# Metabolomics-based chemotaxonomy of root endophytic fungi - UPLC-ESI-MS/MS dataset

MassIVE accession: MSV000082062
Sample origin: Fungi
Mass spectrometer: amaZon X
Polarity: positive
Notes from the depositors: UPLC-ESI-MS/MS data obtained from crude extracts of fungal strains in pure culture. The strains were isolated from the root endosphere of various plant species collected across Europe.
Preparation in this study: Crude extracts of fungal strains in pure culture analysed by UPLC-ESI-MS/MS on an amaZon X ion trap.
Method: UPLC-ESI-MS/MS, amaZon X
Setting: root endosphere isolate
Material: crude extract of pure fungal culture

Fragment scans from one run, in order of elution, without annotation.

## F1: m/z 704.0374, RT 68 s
687.3655 = 276; 685.1158 = 203; 684.1077 = 578; 659.8350 = 266; 658.1512 = 227; 644.2405 = 214; 640.3591 = 187; 624.1154 = 216; 604.7489 = 599; 564.0066 = 376; 562.2418 = 219; 552.0100 = 260; 531.7408 = 241; 527.8032 = 457; 520.0582 = 380; 519.8972 = 513; 518.7768 = 544; 518.0173 = 594; 501.7715 = 255; 483.8653 = 267; 476.9591 = 210; 476.0529 = 175; 435.9599 = 193; 423.9651 = 370; 422.8025 = 455; 422.2180 = 453; 421.8479 = 999; 419.8362 = 265; 403.9906 = 339; 391.7719 = 199; 378.8163 = 523; 377.9357 = 518; 334.0552 = 324; 323.2722 = 198; 267.7410 = 233; 257.1789 = 266

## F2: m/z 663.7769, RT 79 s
646.0456 = 80; 645.0845 = 80; 620.7099 = 70; 609.7961 = 72; 608.3900 = 103; 608.2144 = 113; 607.5781 = 147; 607.3131 = 983; 606.4404 = 56; 604.1719 = 83; 602.1796 = 168; 589.7717 = 134; 561.8660 = 93; 553.9990 = 119; 552.1217 = 545; 551.2111 = 999; 511.7404 = 87; 505.9905 = 90; 496.0634 = 169; 495.0451 = 260; 490.9913 = 104; 489.9904 = 57; 481.9603 = 139; 459.3657 = 77; 451.7716 = 64; 426.3972 = 99; 399.1785 = 99; 385.4611 = 143; 383.9909 = 60; 336.9591 = 148; 333.8860 = 206; 329.8759 = 140; 319.9282 = 74; 311.0529 = 69; 302.3104 = 116; 277.9258 = 219

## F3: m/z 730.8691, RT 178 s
713.1252 = 81; 711.1185 = 95; 698.5554 = 46; 693.3056 = 60; 684.9185 = 62; 680.0349 = 55; 621.5844 = 45; 617.9015 = 68; 616.8727 = 42; 591.0238 = 50; 590.8298 = 137; 562.8984 = 83; 557.9259 = 65; 532.9001 = 134; 531.8906 = 999; 531.0218 = 56; 528.8506 = 61; 513.9427 = 45; 503.8268 = 74; 495.7552 = 46; 490.8079 = 50; 481.8246 = 75; 446.8634 = 45; 409.0318 = 41; 392.8759 = 252; 391.8074 = 290; 390.8882 = 77; 389.7386 = 51; 382.9202 = 54; 375.8853 = 54; 360.9272 = 216; 333.8105 = 42; 316.8194 = 265; 315.8732 = 142; 314.8575 = 49; 262.7732 = 47

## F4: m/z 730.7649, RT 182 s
713.9442 = 477; 712.5846 = 355; 710.9921 = 333; 710.6407 = 967; 699.1666 = 420; 698.1475 = 431; 697.1155 = 478; 693.9194 = 607; 683.2719 = 861; 663.0093 = 416; 657.9803 = 476; 649.0229 = 429; 632.0759 = 341; 616.0142 = 647; 605.9595 = 819; 591.0233 = 570; 571.9910 = 369; 570.0190 = 628; 557.8998 = 509; 546.9604 = 999; 532.9188 = 936; 531.9447 = 786; 512.8657 = 678; 505.8202 = 412; 499.9302 = 545; 471.9973 = 340; 453.7446 = 399; 441.7097 = 739; 416.7369 = 364; 410.8662 = 326; 391.7805 = 439; 364.3038 = 331; 360.9901 = 356; 335.8653 = 465; 265.9905 = 344; 250.1154 = 429

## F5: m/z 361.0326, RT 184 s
344.0231 = 42; 341.9541 = 265; 341.1663 = 999; 316.9981 = 108; 316.7361 = 132; 298.8962 = 147; 254.7717 = 444; 220.8251 = 236; 105.1303 = 295

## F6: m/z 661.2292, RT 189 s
644.1057 = 612; 643.8837 = 304; 643.0699 = 258; 642.0121 = 744; 640.6536 = 251; 640.2202 = 535; 636.7908 = 351; 626.0737 = 728; 624.0213 = 251; 622.1840 = 280; 617.9904 = 212; 615.9817 = 306; 615.0898 = 506; 604.0765 = 391; 603.0517 = 999; 595.4653 = 218; 575.9917 = 233; 572.9318 = 328; 570.3047 = 286; 547.2183 = 266; 537.5845 = 245; 519.7964 = 267; 490.9438 = 466; 461.7910 = 211; 455.9249 = 437; 449.8969 = 233; 363.9594 = 273; 361.8883 = 257; 360.8594 = 400; 351.1082 = 275; 339.0219 = 222; 334.8840 = 490; 321.9905 = 350; 320.9174 = 455; 316.9296 = 547; 298.8345 = 225

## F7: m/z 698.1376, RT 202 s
681.0715 = 330; 680.0297 = 999; 678.0490 = 436; 666.1314 = 99; 665.1158 = 121; 663.0889 = 180; 662.0126 = 484; 661.0488 = 217; 660.2197 = 135; 654.9908 = 148; 647.9965 = 181; 646.0217 = 102; 634.8514 = 110; 626.0358 = 95; 606.9905 = 109; 597.2065 = 154; 578.8521 = 164; 554.9281 = 131; 550.9753 = 114; 545.8342 = 143; 544.9023 = 191; 527.9347 = 95; 525.0535 = 139; 523.8823 = 110; 522.8786 = 207; 509.8820 = 157; 491.7241 = 125; 455.8385 = 118; 447.3657 = 96; 424.8600 = 104; 399.0218 = 95; 396.8564 = 115; 386.7122 = 108; 347.1301 = 126; 337.8980 = 133; 333.9744 = 125

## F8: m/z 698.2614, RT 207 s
680.9943 = 355; 680.0079 = 999; 679.1038 = 728; 677.9647 = 649; 663.0270 = 390; 661.9531 = 511; 660.9218 = 430; 660.0639 = 550; 615.9539 = 235; 592.0225 = 323; 584.9727 = 257; 572.3032 = 271; 556.8352 = 287; 555.8036 = 200; 539.5847 = 412; 535.0370 = 301; 527.8232 = 298; 522.9193 = 768; 508.8623 = 307; 499.9263 = 256; 477.8029 = 397; 476.1204 = 270; 474.9020 = 281; 473.8751 = 357; 468.3727 = 315; 452.8509 = 326; 438.0224 = 210; 396.9037 = 377; 382.6827 = 353; 360.8706 = 569; 357.8922 = 265; 347.8351 = 295; 345.9016 = 250; 343.9592 = 215; 340.8344 = 201; 304.9867 = 205

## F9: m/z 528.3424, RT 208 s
511.9344 = 273; 510.9462 = 563; 509.9737 = 999; 509.0685 = 258; 507.9496 = 388; 506.9907 = 195; 496.9510 = 141; 495.8911 = 209; 491.8693 = 109; 489.8861 = 280; 482.8467 = 112; 481.6817 = 246; 477.8655 = 167; 468.9902 = 96; 467.9929 = 147; 464.7617 = 163; 453.2422 = 108; 435.8032 = 98; 428.8531 = 174; 421.7718 = 131; 411.8835 = 192; 386.8967 = 107; 381.8986 = 94; 371.8032 = 122; 357.8032 = 96; 345.8883 = 173; 339.8965 = 175; 325.9279 = 148; 322.9282 = 189; 314.0218 = 146; 310.9601 = 128; 304.0219 = 179; 302.9595 = 124; 289.9622 = 121; 197.9593 = 150; 168.8967 = 128

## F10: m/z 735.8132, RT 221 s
718.1279 = 34; 717.2398 = 38; 716.1760 = 43; 715.9861 = 97; 701.8046 = 21; 700.0472 = 37; 690.9745 = 27; 674.0264 = 28; 647.1779 = 40; 641.9562 = 27; 628.0355 = 31; 561.9292 = 999; 561.0245 = 50; 559.8815 = 118; 543.9249 = 20; 536.5133 = 35; 535.9099 = 39; 518.8884 = 22; 508.0038 = 21; 500.9626 = 25; 484.8911 = 27; 483.9497 = 46; 471.9770 = 26; 470.9729 = 32; 454.9228 = 22; 441.9239 = 25; 429.9279 = 33; 424.8263 = 35; 402.8799 = 24; 401.8559 = 24; 396.8814 = 124; 384.9595 = 22; 361.9422 = 31; 360.9154 = 71; 336.9282 = 25; 288.9282 = 30

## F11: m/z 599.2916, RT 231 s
311.8809 = 182; 311.1302 = 113; 310.9179 = 999

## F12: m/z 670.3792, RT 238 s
653.0565 = 387; 652.1120 = 999; 651.1100 = 100; 650.0808 = 190; 640.0726 = 29; 639.0523 = 246; 638.0582 = 606; 636.0718 = 59; 635.1686 = 22; 635.0500 = 157; 634.0701 = 305; 625.0567 = 21; 623.9979 = 23; 621.0918 = 178; 620.0914 = 334; 608.0667 = 27; 606.9180 = 21; 606.1060 = 63; 596.9910 = 24; 588.9681 = 21; 558.8804 = 48; 538.9114 = 21; 526.0130 = 46; 509.0793 = 30; 495.9530 = 27; 401.8647 = 41; 382.8840 = 79; 380.9466 = 44; 379.8117 = 32; 378.9358 = 32; 376.9460 = 24; 350.9771 = 35; 332.8876 = 58

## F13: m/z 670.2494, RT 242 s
653.0527 = 350; 652.0473 = 999; 651.0208 = 52; 650.1194 = 193; 639.9730 = 105; 639.0547 = 131; 638.1160 = 411; 637.0418 = 118; 636.0347 = 109; 635.0649 = 186; 634.0764 = 257; 625.0118 = 104; 621.1733 = 63; 619.9725 = 109; 607.0214 = 55; 605.9941 = 71; 556.9729 = 45; 539.8663 = 49; 538.9773 = 52; 537.8242 = 57; 520.1830 = 68; 511.8356 = 52; 506.8531 = 46; 504.7443 = 46; 503.9222 = 54; 502.9630 = 75; 502.1181 = 114; 501.8351 = 106; 493.9490 = 50; 400.9945 = 71; 382.8638 = 61; 378.9330 = 45; 376.7656 = 53; 336.0286 = 148; 335.0497 = 56; 333.0251 = 115

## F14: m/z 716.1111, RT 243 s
699.0146 = 189; 698.1513 = 999; 697.0854 = 515; 696.0633 = 380; 685.9770 = 111; 685.0983 = 303; 684.0159 = 272; 683.0866 = 165; 681.9279 = 158; 680.1526 = 129; 670.0670 = 114; 666.0117 = 174; 659.9861 = 121; 656.1036 = 187; 653.9960 = 121; 652.9619 = 118; 652.0460 = 191; 650.9943 = 109; 644.9825 = 240; 644.1225 = 101; 643.9620 = 297; 635.9238 = 150; 634.4887 = 157; 633.9742 = 272; 614.0253 = 355; 609.9911 = 143; 559.5700 = 110; 551.0199 = 137; 549.8469 = 128; 547.8698 = 147; 541.9246 = 197; 510.9444 = 117; 509.0334 = 114; 493.8812 = 165; 383.9496 = 107; 369.8369 = 113

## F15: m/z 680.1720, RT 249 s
663.2578 = 45; 662.1468 = 82; 661.1580 = 48; 660.0266 = 78; 648.1003 = 107; 647.1017 = 86; 645.2291 = 40; 642.0424 = 49; 637.0066 = 144; 636.0247 = 581; 635.1039 = 41; 634.0435 = 139; 620.1152 = 95; 619.1035 = 48; 604.9962 = 112; 603.9918 = 244; 567.9955 = 53; 552.9860 = 354; 551.9437 = 999; 550.0090 = 68; 549.7999 = 51; 536.9562 = 49; 535.9493 = 42; 534.8915 = 38; 515.9879 = 61; 512.7900 = 37; 511.7965 = 40; 507.8947 = 50; 497.8656 = 38; 496.9271 = 61; 495.9255 = 338; 493.9739 = 67; 491.9200 = 51; 368.9256 = 46; 350.9708 = 74; 345.7721 = 40

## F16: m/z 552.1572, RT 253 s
535.0812 = 999; 534.0334 = 263; 532.9473 = 389; 531.9510 = 211; 520.9606 = 142; 519.0105 = 335; 517.9550 = 193; 517.0814 = 260; 514.0417 = 135; 510.2094 = 154; 508.2076 = 113; 507.1374 = 391; 505.2482 = 150; 496.9739 = 293; 488.9503 = 192; 480.8547 = 239; 474.8969 = 170; 462.9659 = 283; 458.8969 = 135; 455.1514 = 133; 424.8706 = 162; 394.7719 = 121; 383.9281 = 118; 382.9283 = 117; 380.9153 = 270; 366.8178 = 201; 353.9723 = 137; 350.9870 = 131; 350.8036 = 178; 348.8066 = 176; 346.9039 = 158; 342.8345 = 115; 332.8423 = 123; 315.8560 = 133; 288.9366 = 153; 202.9581 = 351

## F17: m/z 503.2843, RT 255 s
485.9754 = 259; 484.9623 = 679; 484.0222 = 268; 482.8931 = 371; 476.9889 = 125; 472.9937 = 173; 472.7735 = 142; 470.9529 = 155; 470.0238 = 177; 468.8141 = 124; 466.9356 = 140; 457.9843 = 149; 457.7456 = 175; 441.7848 = 155; 438.9377 = 131; 387.8879 = 250; 386.8988 = 999; 346.9555 = 210; 344.8671 = 290; 334.9496 = 144; 332.9199 = 158; 328.8723 = 198; 321.9568 = 130; 320.9070 = 245; 316.8914 = 197; 312.8966 = 115; 304.8607 = 134; 303.7719 = 124; 300.9479 = 860; 296.9146 = 121; 288.9405 = 123; 276.9522 = 229; 275.0444 = 113; 245.9314 = 189; 244.9619 = 384; 191.0628 = 121

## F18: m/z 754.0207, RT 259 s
737.1049 = 286; 736.0952 = 519; 734.1331 = 73; 723.0318 = 76; 722.0746 = 217; 721.0751 = 69; 720.1053 = 130; 710.0483 = 57; 709.0774 = 41; 708.0327 = 143; 695.0558 = 119; 694.0261 = 316; 693.1342 = 53; 678.0139 = 90; 654.0027 = 54; 651.9554 = 87; 641.0621 = 45; 640.0694 = 90; 626.0322 = 43; 625.0371 = 60; 624.0172 = 152; 610.9738 = 48; 610.0277 = 142; 588.9755 = 80; 587.9744 = 288; 569.9702 = 57; 568.9625 = 281; 567.9814 = 999; 566.9951 = 75; 565.9487 = 94; 545.9621 = 87; 539.9730 = 96; 491.9287 = 47; 402.9361 = 66; 382.8879 = 47; 372.9576 = 50

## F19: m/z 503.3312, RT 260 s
485.9939 = 52; 484.9214 = 324; 483.9554 = 60; 482.9589 = 158; 470.9238 = 76; 440.8993 = 58; 410.9113 = 64; 404.8462 = 53; 386.9055 = 231; 373.0042 = 67; 344.9172 = 75; 320.9330 = 85; 312.8822 = 47; 304.9561 = 58; 302.9114 = 119; 301.9489 = 141; 300.9451 = 999; 288.9777 = 101; 282.9597 = 92; 277.9180 = 47; 276.9356 = 160; 272.9572 = 72; 263.0091 = 61; 256.8824 = 48; 255.0072 = 79; 245.8421 = 49; 244.9598 = 311; 218.9033 = 84; 216.9680 = 88; 204.9636 = 55; 192.9423 = 65; 190.9313 = 56; 180.9150 = 70; 164.9560 = 104; 152.9795 = 79; 148.8997 = 67

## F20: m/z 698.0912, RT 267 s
681.0552 = 225; 680.0356 = 999; 679.0475 = 420; 678.0510 = 873; 668.0004 = 140; 666.9890 = 176; 666.0233 = 551; 665.0463 = 355; 663.9991 = 925; 663.0623 = 92; 649.1154 = 228; 648.0065 = 399; 633.9696 = 140; 584.9822 = 191; 584.0136 = 214; 582.9554 = 165; 581.9762 = 667; 580.9838 = 248; 555.0167 = 197; 553.8693 = 101; 552.9673 = 201; 552.0098 = 143; 550.9125 = 214; 549.9048 = 190; 539.9703 = 95; 538.9171 = 95; 538.0266 = 94; 534.9247 = 128; 533.9225 = 315; 531.8972 = 255; 520.9740 = 105; 503.8663 = 98; 501.9143 = 363; 499.9128 = 155; 483.8317 = 118; 469.8544 = 101

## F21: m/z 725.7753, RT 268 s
709.0665 = 129; 708.0499 = 268; 707.0731 = 187; 706.0635 = 257; 696.0820 = 103; 695.0470 = 127; 694.0320 = 193; 693.0569 = 133; 691.9973 = 236; 691.0593 = 72; 665.0569 = 85; 664.0090 = 106; 662.9667 = 58; 648.0698 = 87; 612.9857 = 55; 611.9963 = 119; 611.0178 = 444; 609.9971 = 999; 609.0281 = 156; 596.8960 = 83; 595.9883 = 120; 594.9681 = 78; 583.9626 = 148; 582.9507 = 360; 582.0056 = 89; 580.9377 = 64; 559.9260 = 98; 539.9996 = 78; 538.9510 = 221; 537.9492 = 152; 535.0122 = 78; 529.9512 = 95; 505.8804 = 58; 424.8222 = 61; 423.8404 = 109; 402.8908 = 123

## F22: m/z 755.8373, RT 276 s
738.0504 = 392; 737.1794 = 380; 736.0192 = 291; 735.0618 = 179; 724.9725 = 150; 724.0486 = 168; 722.9907 = 143; 722.1194 = 291; 710.0745 = 238; 698.0930 = 136; 694.0861 = 170; 683.9789 = 188; 681.9955 = 134; 680.0407 = 315; 679.0359 = 132; 678.0653 = 304; 657.0245 = 159; 655.9901 = 347; 655.0309 = 172; 653.9723 = 465; 642.0504 = 221; 640.9815 = 484; 640.0345 = 999; 612.9966 = 655; 612.0085 = 782; 611.0046 = 280; 610.0092 = 672; 597.9177 = 158; 559.9358 = 133; 540.9604 = 320; 539.9349 = 507; 538.9348 = 259; 537.9680 = 277; 532.9540 = 119; 472.9118 = 202; 470.9768 = 257

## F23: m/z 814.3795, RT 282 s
795.0884 = 32; 782.0342 = 28; 771.0244 = 58; 770.0796 = 185; 754.9876 = 64; 754.1035 = 174; 743.0601 = 37; 742.0110 = 92; 739.0520 = 105; 738.1087 = 333; 716.0911 = 35; 714.9781 = 152; 714.0346 = 742; 712.0634 = 58; 706.0304 = 43; 681.9604 = 28; 672.0626 = 42; 670.9998 = 346; 670.0362 = 999; 668.0705 = 74; 640.0778 = 31; 637.9316 = 56; 630.0046 = 31; 626.1042 = 33; 606.0006 = 83; 599.9435 = 62; 599.0068 = 321; 598.0255 = 426; 596.0379 = 48; 594.0381 = 115; 573.9667 = 31; 570.0029 = 42; 522.9791 = 32; 521.8896 = 45; 490.9064 = 30; 462.9121 = 39

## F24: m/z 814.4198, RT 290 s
796.1358 = 68; 795.1255 = 104; 793.9960 = 61; 783.0859 = 60; 782.0829 = 136; 780.1684 = 45; 771.1359 = 61; 770.0811 = 204; 768.1667 = 77; 755.0389 = 51; 754.1100 = 134; 743.0560 = 46; 742.0427 = 238; 739.1039 = 140; 738.0519 = 331; 715.0342 = 170; 714.0391 = 764; 671.0270 = 362; 670.0496 = 999; 668.0570 = 90; 662.1674 = 41; 649.0865 = 43; 648.0486 = 126; 637.9759 = 54; 606.0178 = 77; 604.0379 = 75; 600.0961 = 78; 599.0446 = 265; 598.0196 = 623; 597.0157 = 54; 595.0114 = 55; 594.0307 = 70; 569.9345 = 53; 566.9789 = 43; 565.9789 = 57; 522.9884 = 45

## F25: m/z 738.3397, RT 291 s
720.0681 = 81; 719.1666 = 117; 718.1368 = 79; 717.2103 = 58; 710.0837 = 45; 707.0588 = 72; 706.0518 = 158; 704.0494 = 48; 694.0568 = 61; 679.0170 = 38; 678.0639 = 66; 665.9852 = 113; 664.0417 = 36; 663.0892 = 57; 662.0683 = 203; 640.9966 = 302; 640.0250 = 999; 639.0363 = 139; 638.0341 = 441; 630.0413 = 45; 598.9868 = 101; 596.0126 = 69; 594.9684 = 141; 593.9803 = 350; 563.9893 = 104; 562.0007 = 40; 539.9185 = 94; 531.9720 = 52; 524.0093 = 51; 522.9750 = 243; 521.9690 = 213; 505.0081 = 40; 495.9247 = 142; 462.8710 = 38; 424.9115 = 41; 423.8812 = 87

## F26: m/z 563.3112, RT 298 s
545.9872 = 56; 545.0009 = 325; 543.9668 = 78; 542.9900 = 147; 530.9098 = 72; 529.9254 = 40; 518.9796 = 48; 507.0241 = 46; 500.9577 = 42; 487.8359 = 39; 487.0163 = 155; 468.9552 = 150; 462.9094 = 51; 450.9155 = 50; 447.7724 = 44; 430.9477 = 52; 423.9247 = 83; 422.9536 = 261; 388.9413 = 92; 381.9299 = 217; 380.9393 = 999; 379.0410 = 53; 371.9449 = 43; 348.8923 = 55; 336.9780 = 87; 316.8784 = 38; 313.8889 = 39; 311.8703 = 38; 305.9526 = 58; 304.9304 = 231; 280.9192 = 40; 252.9639 = 52; 248.8623 = 60; 206.9404 = 290; 191.9564 = 59; 165.0369 = 59

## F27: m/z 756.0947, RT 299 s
739.1877 = 168; 738.1160 = 267; 737.0615 = 128; 736.0859 = 200; 735.1774 = 83; 729.1500 = 132; 728.0710 = 185; 725.0456 = 243; 724.0404 = 999; 723.0682 = 290; 722.0799 = 946; 721.0649 = 116; 712.1292 = 130; 706.0641 = 116; 697.0544 = 122; 696.1446 = 122; 690.0792 = 156; 684.0517 = 101; 682.0630 = 75; 680.0560 = 105; 655.9271 = 155; 654.0504 = 75; 640.9435 = 95; 640.0316 = 100; 613.0368 = 152; 612.0317 = 245; 610.0353 = 102; 598.0050 = 215; 591.9360 = 83; 583.0465 = 79; 559.9028 = 118; 549.9626 = 150; 541.0100 = 170; 539.9211 = 175; 388.9592 = 102; 382.8975 = 80

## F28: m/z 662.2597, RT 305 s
645.2056 = 66; 644.0173 = 34; 643.0364 = 59; 642.0839 = 29; 631.9530 = 53; 631.0385 = 317; 630.0046 = 999; 629.0295 = 61; 628.0577 = 122; 625.0915 = 31; 602.0488 = 31; 599.9724 = 42; 598.9432 = 188; 597.9661 = 621; 595.9831 = 29; 579.9109 = 24; 578.9503 = 28; 570.9727 = 28; 569.8958 = 36; 563.9359 = 129; 559.9587 = 54; 545.9554 = 35; 541.9302 = 28; 532.9026 = 28; 522.9030 = 109; 521.9183 = 148; 501.8997 = 29; 498.8948 = 32; 490.9630 = 33; 489.8831 = 53; 482.7972 = 25; 478.9330 = 28; 465.8708 = 124; 450.8073 = 40; 372.9318 = 85; 310.9151 = 66

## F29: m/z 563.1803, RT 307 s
546.0706 = 127; 545.5797 = 67; 545.0356 = 619; 543.9946 = 237; 543.0449 = 415; 535.0244 = 79; 532.0010 = 93; 531.0652 = 282; 528.9883 = 134; 525.1071 = 74; 519.0442 = 122; 512.9267 = 117; 510.9627 = 123; 508.9834 = 68; 500.9164 = 97; 487.0201 = 85; 486.0508 = 97; 469.0139 = 104; 459.0518 = 65; 448.9435 = 105; 444.9776 = 73; 443.8788 = 72; 422.8846 = 151; 420.9230 = 170; 408.9482 = 72; 381.8894 = 102; 380.9413 = 999; 370.8875 = 74; 336.9557 = 182; 320.9272 = 95; 304.8661 = 180; 280.8937 = 78; 272.8721 = 77; 264.9103 = 76; 244.8530 = 67; 206.9268 = 155

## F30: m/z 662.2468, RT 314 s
645.0226 = 440; 644.1765 = 213; 643.9507 = 217; 643.2404 = 210; 643.0478 = 577; 642.7338 = 129; 642.1378 = 412; 632.0593 = 120; 631.0119 = 476; 629.9398 = 999; 629.1042 = 168; 627.0206 = 126; 625.1265 = 226; 624.0216 = 99; 617.9962 = 175; 616.9714 = 120; 606.0800 = 101; 601.9819 = 173; 601.1995 = 98; 599.0304 = 295; 598.0176 = 508; 589.1064 = 134; 580.9957 = 133; 564.9144 = 108; 563.9406 = 512; 551.2280 = 186; 549.9153 = 132; 537.8649 = 117; 523.9155 = 217; 522.9576 = 435; 521.9037 = 804; 495.1152 = 103; 489.8205 = 170; 460.9195 = 108; 450.8591 = 121; 356.7988 = 164

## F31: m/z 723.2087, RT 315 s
706.0912 = 210; 705.0892 = 236; 704.1254 = 187; 703.2190 = 345; 692.0220 = 507; 691.0655 = 184; 689.9932 = 170; 689.0070 = 70; 687.0603 = 63; 685.9296 = 38; 685.0219 = 50; 678.3223 = 42; 678.0074 = 40; 677.0457 = 56; 675.0742 = 39; 674.2753 = 32; 672.1656 = 49; 663.9850 = 40; 661.1156 = 37; 659.1862 = 41; 651.8785 = 37; 640.0350 = 37; 639.0696 = 37; 592.9733 = 36; 585.1577 = 43; 583.0217 = 36; 551.9652 = 32; 510.9889 = 39; 478.9599 = 47; 452.9857 = 32; 441.0097 = 42; 411.9230 = 33; 373.8484 = 35; 372.9519 = 999; 336.9622 = 47; 272.8903 = 46

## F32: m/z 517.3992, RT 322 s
500.0472 = 30; 498.9603 = 69; 496.9850 = 114; 485.9598 = 236; 484.9609 = 999; 466.8643 = 27; 453.0499 = 34; 442.9356 = 57; 417.9276 = 27; 416.9431 = 82; 387.9216 = 75; 386.9230 = 255; 376.9483 = 154; 348.9251 = 68; 345.9003 = 38; 344.9141 = 193; 337.9257 = 71; 336.9592 = 359; 317.9502 = 51; 316.9253 = 207; 312.9126 = 34; 305.9456 = 29; 304.9330 = 166; 298.9703 = 158; 288.9735 = 50; 284.8904 = 67; 276.8913 = 30; 272.9817 = 61; 256.9251 = 50; 248.9732 = 29; 246.9727 = 129; 221.0065 = 27; 218.9715 = 35; 206.9537 = 204; 191.8860 = 35; 176.9991 = 27

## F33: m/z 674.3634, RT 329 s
657.0547 = 22; 656.1780 = 27; 655.1271 = 30; 535.9093 = 106; 534.9371 = 419; 533.9324 = 999; 531.9803 = 38; 525.0477 = 21; 394.3048 = 20; 393.8444 = 46

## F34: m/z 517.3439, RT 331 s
498.9605 = 170; 498.0714 = 87; 497.0228 = 539; 486.9958 = 61; 485.9514 = 252; 484.9730 = 999; 482.9665 = 62; 481.9977 = 70; 480.9554 = 74; 478.9021 = 63; 452.9058 = 85; 442.9401 = 168; 428.8874 = 75; 416.9165 = 73; 386.9408 = 202; 378.0316 = 81; 376.9686 = 340; 348.9714 = 94; 345.9332 = 79; 344.8850 = 319; 337.9119 = 67; 336.9434 = 340; 317.9782 = 139; 316.9578 = 688; 312.9001 = 122; 304.9514 = 143; 302.9812 = 60; 298.9313 = 105; 288.9141 = 152; 284.9237 = 384; 256.9496 = 112; 246.9136 = 146; 229.9433 = 58; 219.0074 = 72; 206.9663 = 187; 190.9766 = 61

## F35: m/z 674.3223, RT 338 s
657.1017 = 123; 656.0809 = 81; 655.1644 = 295; 654.1196 = 173; 643.1086 = 91; 642.1269 = 63; 641.1078 = 236; 639.9987 = 47; 639.0725 = 73; 638.2108 = 54; 637.1257 = 112; 629.0367 = 33; 627.0880 = 42; 624.0201 = 34; 614.1878 = 36; 612.9968 = 35; 610.1014 = 30; 606.0090 = 69; 605.1008 = 35; 601.1672 = 48; 585.1484 = 39; 569.0270 = 30; 549.0230 = 30; 545.9752 = 47; 535.8853 = 85; 534.9369 = 157; 533.9332 = 999; 531.9528 = 125; 529.8531 = 38; 517.8688 = 34; 504.0909 = 30; 406.8788 = 36; 396.8710 = 29; 376.8613 = 30; 336.9630 = 78; 288.9369 = 44

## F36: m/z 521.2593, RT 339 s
504.0999 = 86; 503.0094 = 346; 501.9590 = 60; 500.9918 = 262; 493.0672 = 25; 488.9965 = 110; 487.9306 = 51; 486.9613 = 271; 483.0162 = 51; 470.9809 = 70; 469.9631 = 38; 469.4784 = 25; 468.9026 = 71; 460.9334 = 28; 457.0005 = 55; 446.9180 = 28; 444.9539 = 54; 436.9210 = 29; 418.8671 = 39; 391.9880 = 26; 390.9433 = 124; 389.0027 = 26; 378.9282 = 31; 372.9471 = 40; 337.9252 = 200; 336.9465 = 999; 305.9684 = 60; 304.9114 = 188; 272.8982 = 38; 271.9201 = 32; 270.9235 = 47; 236.9104 = 33; 210.9861 = 46; 208.9189 = 41; 206.9640 = 174; 191.9539 = 34

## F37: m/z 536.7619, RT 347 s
520.0896 = 111; 519.0509 = 999; 518.0640 = 92; 517.0225 = 352; 507.0724 = 59; 504.9994 = 151; 503.9799 = 57; 502.9745 = 361; 490.9988 = 112; 488.9874 = 58; 487.0010 = 62; 480.0104 = 260; 478.9536 = 125; 477.9434 = 51; 473.0069 = 55; 464.9934 = 49; 460.9980 = 64; 458.9711 = 44; 454.0550 = 46; 452.9887 = 213; 434.8953 = 54; 406.9016 = 60; 380.8912 = 133; 378.9651 = 46; 362.9632 = 61; 357.0311 = 119; 350.9119 = 59; 306.9483 = 81; 304.9294 = 46; 288.9157 = 59; 287.9045 = 79; 230.9512 = 41; 191.9757 = 106; 190.9573 = 769; 177.0017 = 46; 175.9781 = 127

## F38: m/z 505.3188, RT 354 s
487.9625 = 246; 486.9668 = 999; 485.9692 = 49; 485.0445 = 92; 473.9415 = 155; 472.9641 = 662; 469.9514 = 197; 468.9326 = 751; 458.9614 = 68; 455.9650 = 39; 454.8881 = 165; 442.9905 = 34; 430.9399 = 33; 426.8950 = 54; 422.9168 = 44; 364.9312 = 112; 336.9557 = 47; 323.9089 = 38; 322.9855 = 173; 320.9231 = 37; 305.9309 = 139; 304.9514 = 786; 294.9825 = 80; 290.9130 = 51; 288.9887 = 34; 273.8920 = 55; 272.9029 = 288; 262.9910 = 185; 244.9709 = 34; 220.9627 = 47; 210.9458 = 87; 208.8927 = 34; 206.9591 = 284; 188.9517 = 170; 176.9589 = 55; 164.9404 = 37

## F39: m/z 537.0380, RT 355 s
520.0408 = 218; 519.0465 = 908; 518.0529 = 79; 517.1487 = 46; 517.0042 = 298; 516.6802 = 46; 509.0030 = 105; 505.0029 = 107; 502.9857 = 105; 502.0334 = 48; 501.0235 = 76; 498.9660 = 50; 490.9655 = 56; 486.9749 = 50; 481.0645 = 280; 479.9964 = 999; 478.9672 = 150; 478.0436 = 80; 477.0152 = 45; 464.9160 = 83; 453.9963 = 63; 452.9819 = 172; 436.8732 = 69; 435.0502 = 59; 383.0422 = 47; 380.8329 = 45; 356.9019 = 61; 336.9553 = 86; 304.8785 = 53; 288.9846 = 63; 272.9736 = 44; 191.9751 = 70; 190.9591 = 752; 176.0122 = 74; 147.9566 = 41; 146.9389 = 44

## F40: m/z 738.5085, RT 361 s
708.1263 = 30; 707.0848 = 247; 706.0875 = 436; 704.0660 = 51; 690.0757 = 22; 689.0776 = 57; 688.0540 = 136; 674.0797 = 60; 640.0262 = 70; 639.0167 = 493; 638.0347 = 999; 636.0428 = 43; 611.0802 = 37; 610.0366 = 76; 608.1740 = 23; 607.9314 = 20; 607.0325 = 46; 605.9542 = 61; 578.0365 = 22; 567.9615 = 50; 566.9545 = 288; 565.9874 = 980; 564.8993 = 23; 564.0320 = 45; 539.9905 = 25; 537.9319 = 50; 534.9568 = 37; 533.9833 = 98; 466.9098 = 36; 465.8346 = 51; 438.0298 = 24; 393.8740 = 66
